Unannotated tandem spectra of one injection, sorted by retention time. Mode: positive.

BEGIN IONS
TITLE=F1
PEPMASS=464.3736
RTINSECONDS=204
446.3784 12
423.3277 41
306.2812 15
297.2860 10
270.3119 29
223.0708 17
184.0705 23
171.1359 17
125.0007 15
74.0981 100
END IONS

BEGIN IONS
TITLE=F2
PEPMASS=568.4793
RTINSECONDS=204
568.4794 70
551.4529 22
357.3460 2
327.2147 2
313.3192 3
285.2976 85
285.1669 9
284.2957 100
270.3193 3
256.2947 3
END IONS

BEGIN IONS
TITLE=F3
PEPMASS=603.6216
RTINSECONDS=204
543.2457 1
325.3559 4
270.3157 100
256.3037 1
END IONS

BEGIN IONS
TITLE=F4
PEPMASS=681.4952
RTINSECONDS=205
681.4948 100
672.9843 11
664.4611 41
608.3864 9
552.3455 2
552.3278 4
496.2716 6
495.2686 3
398.2946 5
397.2935 4
END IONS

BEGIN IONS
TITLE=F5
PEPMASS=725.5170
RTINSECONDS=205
725.5185 100
665.8281 6
665.5475 15
665.4676 6
530.4918 33
529.9781 10
413.2641 52
382.2542 13
335.1252 61
271.3181 6
END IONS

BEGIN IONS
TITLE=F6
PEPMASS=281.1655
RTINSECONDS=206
281.1665 28
220.9771 2
207.0936 17
206.0862 10
151.0282 100
150.0262 71
149.0235 54
123.0325 4
122.0292 4
121.0288 4
END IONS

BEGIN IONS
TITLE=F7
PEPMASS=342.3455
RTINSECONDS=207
325.3036 4
324.3579 6
324.3249 6
301.1414 100
284.2938 18
282.3218 2
268.2776 1
59.0635 13
END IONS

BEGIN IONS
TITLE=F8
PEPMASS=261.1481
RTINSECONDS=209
220.0265 11
201.0240 13
200.0710 14
159.9993 15
158.9959 24
141.0319 13
141.0087 17
140.0017 26
99.9810 20
98.9755 100
END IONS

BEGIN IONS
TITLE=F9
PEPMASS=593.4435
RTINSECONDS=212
593.4384 100
584.9263 19
576.3915 7
310.3086 43
296.3295 13
293.2781 6
284.3266 10
284.2931 54
177.1110 6
89.0587 5
END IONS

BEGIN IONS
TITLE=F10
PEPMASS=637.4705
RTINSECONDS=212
637.4689 100
635.4360 2
628.9828 2
628.9551 10
340.3649 3
328.3237 3
328.0738 2
177.1097 3
133.0843 4
89.0614 2
END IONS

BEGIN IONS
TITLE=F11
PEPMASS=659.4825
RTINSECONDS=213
659.4765 100
650.9750 8
642.4207 4
623.3344 2
599.2677 3
599.1409 3
350.3424 19
350.3208 4
349.3303 3
332.2773 4
END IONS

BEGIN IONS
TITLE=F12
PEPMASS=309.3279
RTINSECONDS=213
293.2804 41
275.2726 100
138.0613 71
END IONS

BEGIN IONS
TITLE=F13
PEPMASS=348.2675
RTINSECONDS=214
331.3209 42
331.2814 100
331.0061 67
313.2844 53
313.2647 61
313.1608 73
252.9959 98
176.9891 37
113.0593 35
112.0724 82
END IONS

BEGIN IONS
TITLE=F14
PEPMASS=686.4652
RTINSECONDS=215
408.3091 6
391.2834 100
377.3163 3
377.1293 6
296.3296 68
279.1583 38
261.1503 4
205.0853 7
167.0319 9
149.0223 33
END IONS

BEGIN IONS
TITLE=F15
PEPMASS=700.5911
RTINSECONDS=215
700.5911 3
682.5215 8
520.4537 4
391.2829 100
310.3476 7
310.3176 4
279.1571 8
264.2659 6
167.0328 9
149.0213 27
END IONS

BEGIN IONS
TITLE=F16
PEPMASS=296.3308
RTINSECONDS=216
296.3313 100
279.1597 18
205.0851 16
149.0233 95
121.0281 3
97.1013 1
83.0863 1
57.0713 1
END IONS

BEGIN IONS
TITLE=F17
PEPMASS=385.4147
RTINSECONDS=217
385.4145 28
368.3896 4
368.3590 7
367.3782 11
367.3412 3
324.3375 5
298.3106 10
284.2902 5
102.1294 5
88.1133 100
END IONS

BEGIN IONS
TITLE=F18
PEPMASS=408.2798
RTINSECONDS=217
408.2791 24
391.2832 90
348.2548 12
346.2426 4
279.1590 12
261.1474 4
167.0333 14
149.0231 100
113.1342 5
71.0875 2
END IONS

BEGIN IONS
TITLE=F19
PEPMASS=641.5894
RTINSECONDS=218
624.5153 2
537.2103 4
332.3174 2
332.2921 100
301.1349 4
296.2157 2
271.3080 2
270.3231 2
198.2281 3
175.1247 2
END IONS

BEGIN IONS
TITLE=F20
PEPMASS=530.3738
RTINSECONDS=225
530.3740 100
474.4315 3
473.9183 6
417.2881 4
317.1044 4
141.1459 3
140.1456 12
140.1148 3
74.0975 14
59.0619 1
END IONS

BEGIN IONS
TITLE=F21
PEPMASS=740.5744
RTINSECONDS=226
740.5745 65
284.2944 100
END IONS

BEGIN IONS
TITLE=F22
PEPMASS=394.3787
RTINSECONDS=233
394.3753 100
377.3262 10
377.2598 20
169.0393 9
168.0357 10
152.0277 19
151.0269 51
150.0275 33
149.0238 36
59.0626 59
END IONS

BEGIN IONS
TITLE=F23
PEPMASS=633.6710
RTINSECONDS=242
633.6623 29
616.4323 1
456.3277 1
355.4143 22
354.4090 13
350.3415 7
286.3407 2
285.3295 5
284.3291 100
242.2838 1
END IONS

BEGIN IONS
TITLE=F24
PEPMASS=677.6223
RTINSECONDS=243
677.6163 69
579.5350 2
394.3764 1
394.3613 1
354.4075 3
287.3404 17
286.3373 65
285.3345 100
284.3310 64
184.0741 1
END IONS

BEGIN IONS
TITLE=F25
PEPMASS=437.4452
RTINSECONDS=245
437.4462 100
420.3221 3
392.2880 4
377.1251 14
324.3282 11
261.0405 4
217.0569 3
149.0223 3
140.1420 5
58.0676 2
END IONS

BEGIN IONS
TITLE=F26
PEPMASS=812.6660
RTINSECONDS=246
812.6710 100
777.6144 1
725.5154 2
627.5588 2
627.5398 4
627.5095 2
529.3293 2
284.3316 59
207.9996 2
184.0743 2
END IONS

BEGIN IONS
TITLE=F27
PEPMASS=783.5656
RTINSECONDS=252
766.6080 3
413.2681 46
393.2980 100
301.1458 1
285.3366 1
284.3204 1
184.0765 1
END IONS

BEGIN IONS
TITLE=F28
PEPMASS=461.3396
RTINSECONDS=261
443.3472 2
401.3457 1
384.3226 1
374.3676 1
271.3235 2
270.3163 100
88.1103 1
71.0618 3
END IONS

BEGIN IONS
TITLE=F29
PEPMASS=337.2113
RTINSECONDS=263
337.2122 72
320.3109 5
295.1465 2
279.1001 3
279.0871 1
254.1527 2
59.0842 2
59.0629 100
END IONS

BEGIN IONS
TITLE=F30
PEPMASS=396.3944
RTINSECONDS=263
396.3905 100
379.3559 6
378.3708 10
338.3463 53
336.3624 7
326.3495 9
271.3206 7
270.3195 20
127.0372 9
59.0619 25
END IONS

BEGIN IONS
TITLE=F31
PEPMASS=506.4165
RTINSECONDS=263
506.4223 100
489.3209 53
433.2630 17
433.2502 15
410.2899 30
386.2403 16
377.1873 19
321.1324 12
116.1457 11
88.1132 65
END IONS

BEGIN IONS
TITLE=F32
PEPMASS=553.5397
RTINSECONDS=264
553.5314 36
536.4629 100
535.4518 13
495.4999 50
495.4760 55
493.2374 11
341.3480 7
284.3332 8
271.3146 9
270.3136 37
END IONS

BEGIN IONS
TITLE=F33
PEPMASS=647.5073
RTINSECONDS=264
647.5048 100
612.4773 4
587.2791 3
369.3869 3
335.3067 3
298.3537 6
284.3326 4
270.3179 8
256.2613 3
184.0730 37
END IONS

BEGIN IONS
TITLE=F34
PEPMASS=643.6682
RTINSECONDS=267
643.6729 11
608.5111 1
556.4893 1
474.3679 1
454.3708 2
270.3165 100
59.0622 1
END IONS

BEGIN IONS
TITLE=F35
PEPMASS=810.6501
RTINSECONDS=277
810.6523 51
473.3193 100
417.2540 32
361.1933 17
338.3769 7
338.3445 2
305.1310 2
END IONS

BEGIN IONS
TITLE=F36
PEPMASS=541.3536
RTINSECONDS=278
481.3517 22
481.3265 49
480.3536 11
473.3133 49
473.3011 43
262.9806 40
254.1235 16
104.9925 10
69.0468 100
END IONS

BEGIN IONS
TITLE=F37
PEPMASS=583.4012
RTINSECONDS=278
583.3979 100
444.3748 3
272.3282 3
272.3204 10
271.3153 18
270.3157 30
111.0917 55
111.0574 2
70.0699 1
END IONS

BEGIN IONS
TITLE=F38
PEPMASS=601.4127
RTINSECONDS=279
601.4138 100
495.2729 4
270.3287 4
129.1017 83
87.0566 30
END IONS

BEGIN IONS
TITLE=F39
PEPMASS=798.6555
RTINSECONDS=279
798.6512 100
780.5550 15
473.3160 68
417.2516 21
391.2806 52
361.1889 12
326.3752 24
326.3435 37
325.3702 5
149.0226 10
END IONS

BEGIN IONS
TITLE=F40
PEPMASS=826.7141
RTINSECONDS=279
826.7189 94
808.5789 7
489.3056 5
473.3167 4
419.3193 4
419.2972 3
417.2607 2
391.2917 4
354.4085 100
354.3734 14
END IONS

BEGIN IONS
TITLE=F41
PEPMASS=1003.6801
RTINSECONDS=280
1003.6684 11
863.4931 2
685.4208 1
531.4207 2
531.3715 100
382.3992 2
END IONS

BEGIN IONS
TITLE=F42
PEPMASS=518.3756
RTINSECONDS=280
518.3763 100
483.3685 2
473.3165 88
417.2571 38
381.2925 3
361.1939 50
360.3271 7
305.1287 12
249.0652 3
159.0663 2
END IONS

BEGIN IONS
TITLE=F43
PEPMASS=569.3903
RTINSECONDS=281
569.3890 100
552.3843 3
509.2631 6
509.2194 6
509.1692 5
431.1974 10
296.2706 1
97.0759 25
88.1108 1
59.0607 1
END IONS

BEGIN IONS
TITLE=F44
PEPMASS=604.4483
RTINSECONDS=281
604.4467 94
587.3954 7
587.3588 3
586.4124 4
441.3122 10
326.3783 100
326.3418 10
326.2895 23
149.0233 3
132.1392 47
END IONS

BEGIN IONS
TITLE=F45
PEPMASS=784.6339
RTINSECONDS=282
784.6353 69
766.5352 1
595.4732 1
473.3179 100
417.2570 34
394.3005 1
361.1931 19
312.3224 2
305.1367 2
184.0716 2
END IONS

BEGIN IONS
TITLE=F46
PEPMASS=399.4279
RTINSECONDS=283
399.4240 23
382.3662 14
381.3961 11
323.3444 11
317.1101 10
299.1650 13
255.1913 10
199.0797 13
175.0218 12
88.1131 100
END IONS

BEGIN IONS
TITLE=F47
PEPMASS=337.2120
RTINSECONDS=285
337.2131 64
319.3255 3
279.0943 3
267.2678 6
123.1185 2
95.0848 3
81.0705 3
71.0863 3
59.0625 100
57.0742 2
END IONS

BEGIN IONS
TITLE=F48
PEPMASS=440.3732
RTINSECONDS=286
440.3714 100
405.3666 3
356.3215 4
353.3605 22
352.3577 6
320.2957 2
310.3136 6
270.2871 2
252.2696 3
244.1523 2
END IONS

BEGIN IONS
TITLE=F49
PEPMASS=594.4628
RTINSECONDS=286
576.4301 5
397.3824 100
243.2192 3
229.1890 4
203.1758 3
184.0709 11
175.1453 3
161.1363 4
135.1205 3
104.1073 4
END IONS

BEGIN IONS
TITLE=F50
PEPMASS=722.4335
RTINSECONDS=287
722.4306 100
705.4783 12
621.3381 1
621.3069 8
607.5911 2
607.5533 3
443.3063 2
291.2290 1
291.2170 1
102.1271 13
END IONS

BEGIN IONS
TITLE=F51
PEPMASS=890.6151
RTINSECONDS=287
890.6157 100
837.5975 1
803.5438 2
792.6741 1
270.3152 74
END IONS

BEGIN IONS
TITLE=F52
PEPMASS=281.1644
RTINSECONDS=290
281.1663 22
207.0909 15
206.0893 7
205.0882 4
151.0284 100
150.0261 75
149.0233 48
123.0318 3
122.0313 3
121.0294 4
END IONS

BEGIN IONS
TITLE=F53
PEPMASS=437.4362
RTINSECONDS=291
437.4397 100
420.3958 13
420.3198 51
392.2771 14
377.1301 86
312.3342 16
261.0448 30
217.0548 14
149.0217 20
88.1128 19
END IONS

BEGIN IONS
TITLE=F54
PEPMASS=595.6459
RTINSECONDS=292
595.6531 10
577.4449 5
535.2472 4
532.4524 2
398.4062 2
398.3654 2
317.1097 3
312.3184 4
284.3375 2
270.3155 100
END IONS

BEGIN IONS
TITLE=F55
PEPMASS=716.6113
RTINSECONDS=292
716.6129 30
699.5062 8
681.5514 10
421.3180 7
391.2865 50
383.2435 22
326.3773 54
326.3382 100
312.3205 9
149.0248 19
END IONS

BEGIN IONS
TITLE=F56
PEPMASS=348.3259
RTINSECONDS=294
348.3231 100
331.2826 12
330.9962 7
313.2868 3
313.2693 11
252.9963 5
176.9897 2
113.0612 2
112.0738 3
71.0834 2
END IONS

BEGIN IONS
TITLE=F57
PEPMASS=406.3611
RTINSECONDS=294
374.3321 30
371.2975 100
371.2146 30
365.2802 30
348.3355 29
312.3232 37
282.3193 90
149.0231 19
128.0906 12
116.0511 17
END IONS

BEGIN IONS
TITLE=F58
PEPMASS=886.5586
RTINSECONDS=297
886.5499 64
869.5245 48
851.5886 2
851.5606 3
851.5210 23
833.5110 5
697.5079 2
387.2908 100
385.2718 91
161.1294 2
END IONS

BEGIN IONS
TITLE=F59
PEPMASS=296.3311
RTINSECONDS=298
296.3307 30
279.1571 22
205.0846 19
149.0232 100
121.0283 4
END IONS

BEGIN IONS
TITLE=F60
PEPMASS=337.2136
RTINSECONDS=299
337.2136 77
319.3482 4
279.0926 3
267.2677 2
109.0999 3
97.1022 3
95.0894 3
81.0714 4
59.0629 100
57.0740 3
END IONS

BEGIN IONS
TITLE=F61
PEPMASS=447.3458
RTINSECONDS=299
429.3784 44
307.1946 16
307.1735 21
289.1717 31
169.1195 16
167.0289 12
149.0225 100
141.1659 14
121.0278 13
85.1009 23
END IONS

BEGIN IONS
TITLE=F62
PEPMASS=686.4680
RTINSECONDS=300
624.2076 4
391.2830 100
296.3317 32
279.1594 34
261.1515 3
205.0885 8
167.0315 5
149.0236 25
113.1312 6
88.1130 3
END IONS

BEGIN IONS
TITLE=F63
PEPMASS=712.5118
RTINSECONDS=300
712.5097 100
571.3593 7
322.3405 12
279.1470 4
88.1120 8
END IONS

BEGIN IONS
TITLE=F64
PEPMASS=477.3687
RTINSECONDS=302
477.3710 100
460.2997 7
445.3615 1
419.3774 5
383.4622 3
149.0349 6
102.1295 1
88.1150 4
86.0755 3
59.0633 23
END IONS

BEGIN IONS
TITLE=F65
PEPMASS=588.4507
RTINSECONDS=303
588.4550 100
553.4752 13
441.3375 4
425.3965 13
310.3673 4
310.3442 16
310.3177 4
309.3251 5
185.1614 6
102.1280 16
END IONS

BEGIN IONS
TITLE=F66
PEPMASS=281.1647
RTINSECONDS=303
281.1673 28
207.0934 14
206.0930 6
205.0838 4
151.0277 100
150.0256 89
149.0220 56
123.0393 3
122.0330 4
121.0297 3
END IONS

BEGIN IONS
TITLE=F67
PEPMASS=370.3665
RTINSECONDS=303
370.3711 100
353.3573 5
353.3338 8
352.3540 8
314.3503 5
310.3454 3
300.2829 3
284.3265 5
268.3028 4
88.1105 5
END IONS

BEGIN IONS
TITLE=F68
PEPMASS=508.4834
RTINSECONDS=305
508.4852 100
491.4436 3
491.4021 3
490.4622 4
450.4370 7
270.3133 1
118.1251 6
118.1015 1
88.1142 2
59.0633 10
END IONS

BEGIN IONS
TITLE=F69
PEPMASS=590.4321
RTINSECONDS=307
590.4345 100
573.4166 4
573.3902 6
555.3118 2
447.2645 3
312.3632 10
312.3207 5
311.3623 2
102.1325 2
88.1137 6
END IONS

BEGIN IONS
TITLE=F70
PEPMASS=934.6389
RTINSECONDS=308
934.6381 100
805.4878 6
749.4207 16
731.4129 6
693.3663 12
675.3517 6
637.3048 8
581.2360 4
527.2998 7
471.2398 4
END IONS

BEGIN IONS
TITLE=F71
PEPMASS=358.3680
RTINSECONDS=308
341.3599 9
341.0941 29
340.3831 100
338.3777 6
284.3134 2
272.2922 11
256.9643 3
256.3001 18
254.2822 7
152.0607 2
END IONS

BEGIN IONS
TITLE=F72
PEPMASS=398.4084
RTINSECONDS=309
398.4098 91
381.3720 36
381.3171 8
380.4268 100
380.4065 84
353.3840 11
340.3591 19
324.3235 8
88.1139 4
59.0633 44
END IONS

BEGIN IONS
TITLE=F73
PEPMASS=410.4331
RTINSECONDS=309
393.3819 29
393.2895 15
392.4257 100
339.3401 7
336.3264 9
322.3090 41
151.0278 11
150.0271 8
149.0237 10
132.1381 10
END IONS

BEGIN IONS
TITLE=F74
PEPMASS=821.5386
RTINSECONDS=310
821.5317 100
803.5292 15
676.2629 7
577.5143 7
431.4276 13
385.2724 29
356.3894 6
339.3091 4
339.2991 5
339.2842 25
END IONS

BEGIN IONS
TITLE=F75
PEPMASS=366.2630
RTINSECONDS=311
366.2637 28
284.3299 2
284.2924 2
279.0925 3
88.1131 100
88.0780 1
END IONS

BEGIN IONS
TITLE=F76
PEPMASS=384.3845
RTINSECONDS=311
384.3868 100
367.3712 6
367.2766 1
366.4067 4
366.3714 4
302.1447 5
298.3120 5
296.3306 2
296.2927 6
282.3159 13
END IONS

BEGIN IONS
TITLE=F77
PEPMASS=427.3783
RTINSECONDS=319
410.4259 38
409.3940 16
371.3663 18
369.3947 48
315.2553 15
297.2434 27
185.1175 100
139.1129 26
121.1000 16
88.1142 65
END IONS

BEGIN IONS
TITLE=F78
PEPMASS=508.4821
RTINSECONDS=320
508.4849 100
491.4200 15
472.4426 7
389.3513 3
367.2962 4
312.3633 36
238.1479 9
238.1395 4
118.1263 11
59.0613 14
END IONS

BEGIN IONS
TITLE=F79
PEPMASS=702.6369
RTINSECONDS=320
702.6350 23
312.3628 100
185.0763 2
184.0732 10
END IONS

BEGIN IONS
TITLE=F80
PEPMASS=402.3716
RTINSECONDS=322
385.3206 12
367.3659 9
367.3391 100
342.3634 71
341.3491 26
340.3578 12
283.2582 6
175.1400 6
147.1208 7
88.1125 9
END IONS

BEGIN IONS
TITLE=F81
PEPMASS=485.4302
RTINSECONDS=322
485.4273 100
468.4489 3
468.4083 25
467.4505 9
450.4546 7
312.3700 3
312.3557 3
197.1171 3
137.0209 1
59.0637 18
END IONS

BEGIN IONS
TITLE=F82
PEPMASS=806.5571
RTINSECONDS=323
806.5547 100
724.5574 4
661.4793 10
660.4698 3
621.5057 3
603.5491 2
313.3683 6
312.3615 18
207.9948 3
184.0730 12
END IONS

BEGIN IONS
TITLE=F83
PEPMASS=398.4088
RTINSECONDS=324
381.3697 14
380.4247 35
380.3825 13
380.3542 46
356.3513 100
340.3592 26
324.3322 13
312.3591 10
282.3139 59
59.0624 19
END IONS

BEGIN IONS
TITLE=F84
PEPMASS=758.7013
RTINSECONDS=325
758.7053 38
368.3562 2
312.3618 100
184.0719 2
END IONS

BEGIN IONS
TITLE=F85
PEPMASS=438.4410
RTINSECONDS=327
421.3485 19
420.4128 34
397.2943 31
380.3828 100
378.1311 64
312.3572 22
282.3162 16
239.1483 14
99.0777 15
59.0614 13
END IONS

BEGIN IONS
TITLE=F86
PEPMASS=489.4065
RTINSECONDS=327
489.4021 100
448.3717 2
429.3646 8
364.3587 5
317.1010 13
204.9771 4
59.0643 9
END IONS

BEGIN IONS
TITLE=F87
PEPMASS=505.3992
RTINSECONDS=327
505.3985 100
503.7936 4
312.3565 3
59.0625 26
END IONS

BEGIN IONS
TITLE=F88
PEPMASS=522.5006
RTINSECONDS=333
522.5001 100
461.3819 5
446.3685 5
326.3947 7
132.1407 9
102.1245 1
88.1150 2
86.1009 2
59.0622 7
END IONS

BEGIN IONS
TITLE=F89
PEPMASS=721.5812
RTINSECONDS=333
721.5767 100
719.2710 1
368.4278 2
368.3951 1
368.3511 40
354.3737 2
326.3415 3
282.3158 5
185.0752 3
184.0728 18
END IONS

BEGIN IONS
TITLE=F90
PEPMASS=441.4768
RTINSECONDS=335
441.4748 90
424.3794 100
383.4177 5
354.3761 19
340.3668 5
340.3535 11
285.3004 6
172.0944 12
102.1283 7
88.1135 84
END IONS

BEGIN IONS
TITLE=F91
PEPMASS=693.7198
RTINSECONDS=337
693.7294 32
578.5211 26
415.2790 11
414.2737 23
413.2647 8
382.4005 18
354.3738 100
312.3663 11
185.0776 14
184.0724 73
END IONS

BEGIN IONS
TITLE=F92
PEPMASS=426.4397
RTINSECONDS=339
409.3998 100
408.4086 23
370.3654 22
368.3874 16
310.3520 21
296.3351 15
282.3151 66
282.2134 14
111.0786 15
59.0639 24
END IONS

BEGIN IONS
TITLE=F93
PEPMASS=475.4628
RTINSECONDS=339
419.2349 64
363.1719 100
307.1100 42
251.0463 35
END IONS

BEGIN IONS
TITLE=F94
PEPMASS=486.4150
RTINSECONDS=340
486.4209 100
469.3890 82
353.3026 28
253.2883 30
199.0990 13
169.1930 4
101.0260 5
85.1020 6
71.0869 4
57.0741 4
END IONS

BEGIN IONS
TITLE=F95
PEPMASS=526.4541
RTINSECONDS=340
509.4329 2
509.3995 2
491.4061 6
468.4024 100
385.2787 2
338.3419 7
337.2721 5
312.3725 5
298.3137 3
59.0615 2
END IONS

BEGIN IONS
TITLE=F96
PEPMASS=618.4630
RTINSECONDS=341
618.4653 100
562.4017 13
88.1131 22
END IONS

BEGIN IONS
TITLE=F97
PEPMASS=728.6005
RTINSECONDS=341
710.5873 100
599.5105 6
548.5414 34
530.5334 9
530.5033 6
390.2900 5
339.2903 6
338.3769 16
264.2709 25
184.0694 7
END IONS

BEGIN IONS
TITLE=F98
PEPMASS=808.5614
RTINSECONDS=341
808.5698 100
728.6011 5
710.5897 24
650.4550 3
650.4320 3
649.4503 3
548.5408 6
537.3412 2
264.2700 5
184.0734 12
END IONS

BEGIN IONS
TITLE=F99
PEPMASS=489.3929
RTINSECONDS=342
431.3874 15
429.3717 100
331.2653 8
317.2689 9
317.1080 8
299.3134 10
298.3431 56
233.1554 10
177.0871 12
165.0887 8
END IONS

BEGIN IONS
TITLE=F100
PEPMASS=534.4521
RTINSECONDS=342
534.4455 100
517.3467 22
476.4104 6
475.2949 73
419.2437 11
397.0356 6
363.1698 32
307.1131 15
88.1132 57
59.0662 1
END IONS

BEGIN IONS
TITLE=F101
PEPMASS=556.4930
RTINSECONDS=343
556.4916 100
539.4344 11
539.3870 10
475.4344 4
474.4025 6
444.2561 6
371.2294 5
298.3441 9
251.0948 3
88.1133 23
END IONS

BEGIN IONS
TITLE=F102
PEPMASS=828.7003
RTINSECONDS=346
769.4689 2
748.5832 1
645.4764 1
551.4999 1
298.3458 100
END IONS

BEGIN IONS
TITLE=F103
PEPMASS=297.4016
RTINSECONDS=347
280.1656 45
279.1514 1
253.1748 1
206.0899 31
205.0860 13
166.0118 1
150.0263 93
149.0230 100
121.0261 4
57.0730 1
END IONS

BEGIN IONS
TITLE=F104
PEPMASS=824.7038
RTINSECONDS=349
824.7024 100
742.5671 3
737.4739 2
737.4375 6
726.5738 3
726.5238 3
667.4786 3
639.5364 11
639.5051 3
298.3457 96
END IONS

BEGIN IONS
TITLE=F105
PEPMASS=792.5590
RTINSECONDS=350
792.5526 100
775.5600 1
775.5150 2
649.5201 21
607.5484 8
606.5273 2
605.5485 4
603.5355 1
339.2901 1
184.0729 11
END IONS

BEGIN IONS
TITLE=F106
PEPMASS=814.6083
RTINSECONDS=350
756.5525 100
673.5037 17
671.4964 1
629.5421 11
627.5237 3
386.2757 2
298.3371 1
184.0742 15
END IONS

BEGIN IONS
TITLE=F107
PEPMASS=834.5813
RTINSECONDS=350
834.5832 100
776.5994 2
754.6218 3
736.6066 14
703.5584 2
693.4979 2
676.4469 1
649.5195 14
262.2497 2
184.0744 8
END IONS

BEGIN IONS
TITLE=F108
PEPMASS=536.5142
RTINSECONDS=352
536.5142 100
534.8442 2
518.5112 2
503.1011 3
310.3463 2
299.3489 4
298.3461 23
281.0530 4
266.1747 5
59.0636 9
END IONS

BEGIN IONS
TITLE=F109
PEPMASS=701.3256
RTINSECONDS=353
684.4655 1
603.5327 2
575.4979 100
313.2607 1
299.3521 1
299.3394 1
298.3420 5
184.0756 12
183.0422 3
59.0606 2
END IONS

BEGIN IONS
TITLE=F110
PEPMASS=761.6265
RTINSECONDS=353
703.5732 100
685.5552 1
577.5135 1
446.3653 2
445.3639 1
299.3519 2
298.3470 3
185.0744 1
184.0732 29
END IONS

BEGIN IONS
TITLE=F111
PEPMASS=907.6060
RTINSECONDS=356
907.6011 100
890.5700 39
806.5324 3
630.5457 100
629.5354 44
628.5383 44
627.5292 10
342.3118 3
341.2987 2
184.0764 2
END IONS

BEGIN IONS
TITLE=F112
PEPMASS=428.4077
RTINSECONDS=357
428.4113 100
411.4098 4
411.3873 6
410.4022 21
368.3920 7
368.3531 7
298.3065 3
282.3169 13
113.0988 6
71.0510 9
END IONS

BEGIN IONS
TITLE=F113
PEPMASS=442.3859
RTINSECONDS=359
442.3894 100
425.3860 4
424.4532 12
407.2726 3
393.3804 2
366.3702 34
338.3742 3
298.3114 11
280.2994 7
142.1205 5
END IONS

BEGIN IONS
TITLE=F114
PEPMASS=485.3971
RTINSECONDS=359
485.3990 100
483.8521 2
467.3517 4
441.3564 2
321.3172 26
165.0911 21
149.0578 10
135.1180 2
121.0291 2
93.0694 1
END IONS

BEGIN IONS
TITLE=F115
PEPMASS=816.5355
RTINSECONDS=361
799.5500 14
757.4791 18
675.5236 38
633.4831 16
631.5527 94
630.5503 22
629.5402 26
627.5321 100
341.3038 8
184.0727 12
END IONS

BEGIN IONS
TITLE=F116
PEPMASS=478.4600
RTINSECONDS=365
478.4615 100
461.4349 66
460.4434 2
443.4270 3
433.4484 1
433.4317 2
415.4359 2
123.1169 1
95.0860 2
88.1133 36
END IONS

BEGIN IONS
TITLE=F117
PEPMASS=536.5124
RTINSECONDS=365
536.5163 100
519.1562 3
518.4940 3
501.4768 2
298.3588 2
298.3466 2
281.0567 3
266.1718 1
59.0896 1
59.0631 14
END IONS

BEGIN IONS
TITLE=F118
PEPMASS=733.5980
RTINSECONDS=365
731.2126 7
185.0761 30
184.0731 100
125.0001 5
86.0985 2
END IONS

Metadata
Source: Mus musculus
Study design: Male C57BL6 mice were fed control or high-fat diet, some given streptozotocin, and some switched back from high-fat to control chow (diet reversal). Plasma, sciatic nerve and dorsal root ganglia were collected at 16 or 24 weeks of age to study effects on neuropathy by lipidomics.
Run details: material: dorsal root ganglia; strain: C57BL/6; time: 24 weeks of age; treatment: high-fat diet
Study: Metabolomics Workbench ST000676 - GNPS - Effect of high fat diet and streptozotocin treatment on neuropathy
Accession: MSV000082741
